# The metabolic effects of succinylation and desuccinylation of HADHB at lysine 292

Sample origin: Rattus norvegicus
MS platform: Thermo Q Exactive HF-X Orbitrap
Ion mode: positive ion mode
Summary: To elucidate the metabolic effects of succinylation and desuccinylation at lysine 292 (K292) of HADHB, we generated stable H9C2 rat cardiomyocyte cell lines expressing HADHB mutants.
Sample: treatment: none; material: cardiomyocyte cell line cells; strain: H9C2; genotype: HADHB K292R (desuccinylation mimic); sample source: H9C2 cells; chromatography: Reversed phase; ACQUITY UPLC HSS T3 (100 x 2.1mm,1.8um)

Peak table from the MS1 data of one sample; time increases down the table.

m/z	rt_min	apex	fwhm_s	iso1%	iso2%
239.0895	4.31	7.2e5	7	-	-
792.6303	4.32	1.6e6	8	-	-
225.0422	4.32	1.5e6	4	-	-
305.2221	4.32	1.3e6	5	-	-
213.9826	4.32	7.9e5	9	-	-
150.0914	4.32	6.9e5	4	-	-
183.1382	4.32	6.6e5	24	-	-
76.0649	4.32	6.3e5	7	-	-
88.1127	4.33	7.1e5	20	-	-
182.0320	4.33	6.0e5	14	-	-
229.1435	4.33	6.0e5	16	-	-
210.0095	4.33	5.7e5	18	-	-
881.6041	4.35	2.4e6	7	-	-
991.7368	4.35	2.1e6	3	-	-
637.3638	4.35	9.2e5	5	-	-
89.0088	4.35	6.9e5	5	-	-
138.0549	4.35	6.4e5	14	-	-
172.9567	4.35	6.3e5	11	-	-
209.0381	4.36	2.1e6	5	-	-
621.3149	4.36	8.6e5	6	-	-
448.2109	4.37	7.7e5	8	-	-
144.0805	4.37	5.5e5	8	-	-
216.1598	4.39	2.1e6	5	-	-
239.1056	4.39	8.1e5	37	-	-
170.1541	4.39	7.1e5	7	-	-
262.1655	4.39	7.1e5	5	-	-
933.2805	4.40	4.0e6	5	-	-
198.1490	4.40	1.3e6	4	-	-
218.1211	4.40	1.1e6	3	-	-
684.1980	4.40	9.1e5	8	-	-
115.9646	4.40	6.2e5	12	-	-
177.1272	4.41	1.2e6	5	-	-
83.0669	4.42	9.3e5	14	-	-
85.0653	4.42	5.1e5	8	-	-
331.2061	4.43	8.6e6	5	18	-
881.7730	4.43	3.0e6	5	-	-
167.1064	4.43	2.1e6	25	-	-
260.1646	4.43	7.8e5	5	-	-
338.3411	4.43	6.0e5	9	-	-
198.0046	4.45	2.5e6	6	-	-
589.2999	4.45	1.3e6	3	-	-
188.1280	4.45	7.3e5	7	-	-
634.3004	4.46	1.0e6	4	-	-
208.9911	4.46	6.8e5	11	-	-
96.9224	4.47	7.8e5	4	-	-
83.0552	4.48	8.8e5	8	-	-
309.2281	4.48	8.2e5	6	-	-
116.1075	4.48	5.8e5	5	-	-
169.0859	4.48	5.6e5	4	-	-
210.0224	4.51	1.0e6	4	-	-
163.0751	4.51	1.0e6	8	-	-
205.0864	4.51	8.7e5	24	-	-
291.2362	4.52	2.9e6	6	-	-
881.7734	4.52	2.7e6	5	-	-
520.1257	4.54	2.7e6	5	-	-
793.3878	4.54	2.0e6	5	-	-
935.0482	4.54	1.7e6	8	-	-
187.0647	4.54	1.3e6	13	-	-
732.5555	4.54	7.8e5	5	-	-
111.0441	4.54	5.3e5	14	-	-
881.8797	4.55	4.0e6	6	-	-
556.1451	4.55	3.5e6	4	19	-
144.1382	4.55	1.5e6	6	-	-
879.9349	4.55	1.4e6	5	-	-
161.0960	4.55	8.8e5	7	-	-
157.0250	4.56	5.4e6	4	-	-
165.0114	4.56	1.7e6	4	-	-
755.9948	4.56	8.6e5	4	-	-
76.0650	4.56	6.1e5	5	-	-
106.0658	4.56	5.6e5	8	-	-
171.1495	4.57	3.3e6	20	-	-
177.5389	4.57	1.4e6	3	-	-
149.0366	4.57	9.3e5	5	-	-
75.0577	4.57	7.3e5	20	-	-
124.0396	4.57	6.7e5	30	-	-
98.0606	4.57	6.2e5	11	-	-
881.4925	4.59	3.5e6	8	-	-
881.4208	4.59	2.5e6	9	-	-
211.1696	4.59	7.1e5	4	-	-
836.0439	4.60	1.6e6	6	-	-
172.1697	4.60	9.1e5	11	-	-
124.0590	4.60	7.2e5	13	-	-
793.5413	4.61	2.7e6	13	-	-
367.2369	4.62	1.4e6	7	-	-
179.1071	4.62	6.7e5	9	-	-
251.0472	4.62	5.9e5	8	-	-
722.8851	4.64	2.3e6	6	77	-
251.1646	4.64	1.1e6	23	-	-
255.1584	4.64	7.6e5	22	-	-
251.0002	4.64	7.3e5	4	-	-
103.0589	4.64	6.0e5	8	-	-
173.0860	4.65	1.1e6	11	-	-
324.1799	4.65	6.4e5	8	-	-
149.0962	4.65	6.4e5	6	-	-
793.4448	4.66	3.3e6	5	-	-
793.6018	4.66	1.7e6	5	-	-
83.0668	4.66	9.0e5	6	-	-
221.1541	4.66	6.2e5	8	-	-
183.1016	4.66	5.5e5	4	-	-
268.0625	4.67	6.4e5	5	-	-
304.1572	4.70	4.7e6	5	19	-
933.5918	4.70	2.5e6	7	-	-
173.1170	4.70	7.1e5	5	-	-
88.1127	4.70	7.0e5	4	-	-
76.0650	4.70	6.7e5	6	-	-
256.2640	4.70	6.1e5	9	-	-
116.1075	4.70	5.4e5	7	-	-
835.2523	4.71	3.8e6	10	-	-
114.0376	4.71	1.9e6	5	-	-
882.4340	4.71	1.2e6	7	-	-
384.2601	4.71	1.1e6	4	-	-
176.0706	4.72	7.5e6	6	-	-
357.0872	4.72	1.1e6	4	-	-
311.0898	4.72	8.4e5	8	-	-
352.1302	4.72	7.2e5	4	-	-
163.0751	4.74	6.7e5	8	-	-
233.1172	4.74	6.2e5	6	-	-
853.4415	4.75	2.2e6	6	-	-
853.6791	4.75	2.1e6	9	-	-
96.9224	4.75	8.3e5	10	-	-
237.1488	4.75	6.7e5	8	-	-
177.1275	4.75	6.6e5	11	-	-
83.0862	4.75	5.8e5	4	-	-
206.9926	4.75	5.6e5	5	-	-
991.9883	4.76	1.2e6	4	-	-
144.0805	4.76	5.5e5	11	-	-
242.1749	4.77	1.8e6	4	-	-
169.0858	4.77	9.8e5	7	-	-
168.1233	4.77	5.1e5	4	-	-
835.4220	4.79	2.3e6	9	-	-
853.1858	4.79	1.5e6	7	-	-
935.1078	4.79	1.4e6	5	-	-
342.1365	4.79	9.1e5	4	-	-
211.1332	4.79	8.4e5	25	-	-
253.1801	4.79	6.1e5	5	-	-
281.1385	4.80	1.1e6	10	-	-
154.0053	4.80	5.4e5	13	-	-
230.1751	4.81	7.9e6	4	-	-
212.1645	4.81	4.8e6	5	-	-
184.1694	4.81	1.2e6	3	-	-
252.1572	4.81	9.3e5	3	-	-
138.0549	4.81	8.3e5	38	-	-
186.0348	4.81	6.3e5	5	-	-
79.9905	4.81	5.9e5	7	-	-
102.1280	4.81	5.8e5	12	-	-
287.0480	4.82	1.1e6	3	-	-
157.1221	4.82	1.0e6	5	-	-
172.1697	4.82	6.4e5	19	-	-
76.0650	4.82	6.0e5	5	-	-
88.1127	4.83	7.6e5	27	-	-
261.1276	4.83	6.4e5	3	-	-
97.0403	4.83	5.3e5	5	-	-
882.6029	4.85	1.3e6	6	-	-
106.0504	4.85	7.4e5	7	-	-
549.9664	4.85	6.9e5	8	-	-
225.1483	4.85	6.4e5	8	-	-
367.1316	4.86	4.1e6	4	-	-
266.1327	4.86	1.1e6	4	-	-
572.1745	4.86	9.0e5	7	-	-
284.9725	4.86	7.4e5	12	-	-
111.0441	4.86	6.8e5	16	-	-
183.1382	4.86	6.0e5	10	-	-
207.1383	4.87	7.2e5	7	-	-
355.0704	4.87	5.7e5	8	-	-
218.9847	4.89	6.6e5	35	-	-
133.1015	4.90	9.3e5	37	-	-
249.1476	4.90	8.1e5	8	-	-
227.1647	4.90	6.5e5	4	-	-
120.1021	4.90	6.4e5	11	-	-
178.1232	4.90	6.3e5	5	-	-
75.0578	4.90	5.4e5	5	-	-
232.1368	4.91	1.0e6	7	-	-
171.1379	4.91	9.9e5	37	-	-
139.0754	4.91	7.7e5	36	-	-
191.1429	4.91	6.3e5	5	-	-
163.1120	4.91	5.6e5	14	-	-
216.1957	4.92	8.7e6	4	-	-
257.2224	4.92	5.6e6	4	-	-
200.1648	4.92	1.9e6	12	-	-
198.1857	4.92	1.9e6	4	-	-
177.0916	4.92	9.3e5	5	-	-
396.1462	4.92	9.2e5	10	-	-
129.0659	4.92	5.7e5	7	-	-
307.5103	4.93	8.5e5	43	-	-
251.0002	4.93	7.1e5	29	-	-
113.0964	4.93	5.9e5	3	-	-
234.9569	4.93	5.4e5	8	-	-
202.2163	4.95	1.1e6	8	-	-
169.0857	4.95	6.6e5	13	-	-
206.1467	4.95	5.4e5	9	-	-
340.1577	4.96	9.9e5	4	-	-
133.0650	4.96	5.5e5	3	-	-
178.0991	4.97	1.0e6	3	-	-
384.2956	4.97	7.7e5	5	-	-
79.9904	4.97	6.9e5	14	-	-
379.3048	4.97	6.7e5	14	-	-
173.0862	4.97	5.3e5	13	-	-
290.2689	4.98	3.1e6	7	-	-
165.9828	4.98	5.8e5	23	-	-
159.1171	5.00	1.7e6	5	-	-
